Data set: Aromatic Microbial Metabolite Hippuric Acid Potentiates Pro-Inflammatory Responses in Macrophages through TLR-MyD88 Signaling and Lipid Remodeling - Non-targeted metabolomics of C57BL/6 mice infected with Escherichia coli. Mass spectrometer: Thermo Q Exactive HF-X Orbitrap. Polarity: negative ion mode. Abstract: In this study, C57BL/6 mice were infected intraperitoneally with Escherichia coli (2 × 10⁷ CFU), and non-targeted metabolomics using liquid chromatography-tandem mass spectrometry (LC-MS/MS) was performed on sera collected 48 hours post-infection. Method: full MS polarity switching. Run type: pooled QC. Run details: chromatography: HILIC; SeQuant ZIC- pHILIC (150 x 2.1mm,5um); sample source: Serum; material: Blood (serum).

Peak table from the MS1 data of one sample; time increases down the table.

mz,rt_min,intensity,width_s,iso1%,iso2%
157.1234,23.47,2.4e6,31,-,-
115.0764,23.47,2.0e6,7,-,-
121.0295,23.47,1.9e6,7,-,-
129.0921,23.47,1.0e6,126,-,-
163.1129,23.47,9.2e5,12,-,-
87.0452,23.49,1.5e6,31,-,-
116.9285,23.51,8.0e5,12,-,-
219.1756,23.53,4.0e6,15,-,-
138.0197,23.53,2.7e6,5,-,-
166.9937,23.53,5.6e5,55,-,-
163.1129,23.59,8.4e5,7,-,-
75.0088,23.61,1.9e6,14,-,-
89.0245,23.61,8.5e5,9,-,-
112.9856,23.62,2.5e6,9,-,-
121.0295,23.62,2.0e6,13,-,-
163.1129,23.66,8.7e5,5,-,-
138.0197,23.68,2.7e6,9,-,-
101.0608,23.68,1.6e6,13,-,-
73.0295,23.68,9.2e5,32,-,-
85.0295,23.68,7.0e5,49,-,-
219.1756,23.70,4.2e6,23,-,-
121.0295,23.70,2.1e6,14,-,-
163.1129,23.72,9.7e5,17,-,-
116.9285,23.72,7.9e5,14,-,-
76.9701,23.72,5.3e5,14,-,-
213.0155,23.72,3.9e5,22,-,-
185.1547,23.72,3.5e5,372,-,-
75.0088,23.78,1.9e6,10,-,-
129.0921,23.78,1.0e6,28,-,-
112.9856,23.80,2.7e6,14,-,-
91.0221,23.80,2.2e6,20,-,-
101.0608,23.82,1.5e6,9,-,-
89.0245,23.91,9.0e5,6,-,-
91.0221,23.93,2.0e6,5,-,-
121.0295,23.99,2.0e6,12,-,-
138.0196,24.01,2.8e6,30,-,-
84.0091,24.01,1.6e6,118,-,-
116.9285,24.01,7.6e5,28,-,-
112.9856,24.05,2.7e6,12,-,-
163.1129,24.05,8.6e5,6,-,-
219.1756,24.07,4.2e6,51,-,-
91.0221,24.08,2.3e6,13,-,-
76.9700,24.12,5.4e5,14,-,-
112.9856,24.16,2.7e6,8,-,-
101.0608,24.16,1.6e6,33,-,-
112.9856,24.28,2.6e6,6,-,-
157.1234,24.28,2.6e6,70,-,-
75.0088,24.28,1.8e6,10,-,-
73.0295,24.28,8.3e5,6,-,-
91.0221,24.30,2.4e6,34,-,-
121.0295,24.30,2.1e6,15,-,-
213.0154,24.30,3.7e5,18,-,-
115.0764,24.31,2.0e6,59,-,-
143.1077,24.33,2.6e6,70,-,-
112.9856,24.33,2.6e6,8,-,-
129.0921,24.33,9.9e5,55,-,-
163.1129,24.41,9.1e5,26,-,-
171.1391,24.45,1.6e6,108,-,-
112.9856,24.49,2.7e6,15,-,-
138.0196,24.54,2.6e6,29,-,-
163.1129,24.54,9.1e5,6,-,-
76.9701,24.60,5.2e5,25,-,-
73.0295,24.62,8.7e5,20,4,-
85.0295,24.62,6.8e5,23,-,-
95.9802,24.64,4.4e5,69,-,-
163.1129,24.66,8.3e5,6,-,-
76.9700,24.70,5.0e5,5,-,-
75.0088,24.72,1.9e6,22,-,-
73.0295,24.72,9.5e5,8,-,-
121.0295,24.76,2.0e6,8,-,-
163.1129,24.77,9.2e5,14,-,-
89.0245,24.77,9.1e5,7,-,-
154.0874,24.77,5.1e5,204,-,-
143.1077,24.79,2.6e6,10,-,-
115.0764,24.79,2.0e6,10,-,-
89.0244,24.81,1.0e6,11,-,-
76.9700,24.81,5.4e5,8,-,-
135.9709,24.83,5.2e5,78,-,-
213.0155,24.83,3.8e5,26,-,-
219.1755,24.91,3.8e6,21,-,-
170.9969,24.91,7.4e5,114,4,-
112.9856,24.93,2.6e6,15,-,-
154.0874,24.93,4.9e5,24,-,-
115.0764,24.95,1.9e6,10,-,-
163.1129,24.95,8.6e5,7,-,-
94.0379,24.95,3.9e5,343,-,-
138.0196,24.97,2.6e6,13,-,-
121.0295,24.98,2.0e6,10,-,-
76.9700,24.98,5.1e5,9,-,-
213.0154,25.02,3.8e5,8,-,-
112.9856,25.06,2.8e6,6,-,-
129.0921,25.06,1.0e6,23,-,-
163.1129,25.06,9.5e5,16,-,-
76.9700,25.06,5.6e5,13,-,-
73.0295,25.08,9.0e5,5,3,-
112.9856,25.14,2.5e6,7,-,-
75.0087,25.14,1.9e6,23,-,-
170.9969,25.20,7.6e5,14,-,-
172.9579,25.20,6.1e5,37,-,-
116.9285,25.20,6.0e5,9,-,-
219.1756,25.21,4.1e6,52,-,-
138.0196,25.21,2.8e6,22,-,-
112.9856,25.21,2.7e6,9,-,-
121.0295,25.21,2.1e6,13,-,-
115.0764,25.21,2.0e6,14,-,-
75.0087,25.21,1.9e6,15,-,-
85.0295,25.21,6.9e5,33,-,-
143.1077,25.23,2.7e6,15,-,-
73.0295,25.23,9.0e5,15,-,-
115.0764,25.31,2.1e6,9,-,-
213.0155,25.31,3.8e5,29,-,-
112.9856,25.35,2.7e6,7,-,-
163.1129,25.37,9.3e5,8,-,-
121.0295,25.39,2.1e6,5,-,-
76.9700,25.41,5.5e5,13,-,-
163.1129,25.50,9.4e5,9,-,-
121.0295,25.52,2.0e6,11,-,-
75.0088,25.52,1.8e6,8,-,-
73.0295,25.52,8.8e5,15,-,-
143.1077,25.54,2.6e6,17,-,-
89.0244,25.54,9.8e5,37,-,-
76.9701,25.60,5.9e5,23,-,-
213.0155,25.60,4.0e5,16,-,-
75.0088,25.62,1.9e6,22,-,-
163.1129,25.64,9.7e5,13,-,-
95.9802,25.69,4.9e5,42,-,-
143.1077,25.75,2.8e6,7,-,-
121.0295,25.75,2.1e6,6,-,-
89.0245,25.75,9.4e5,10,-,-
157.1234,25.77,2.7e6,45,-,-
115.0764,25.77,2.1e6,23,-,-
171.1391,25.77,1.7e6,44,-,-
73.0295,25.77,9.2e5,9,-,-
112.9856,25.79,2.8e6,7,-,-
121.0295,25.83,2.0e6,11,-,-
112.9856,25.86,2.7e6,10,-,-
138.0197,25.90,2.9e6,29,-,-
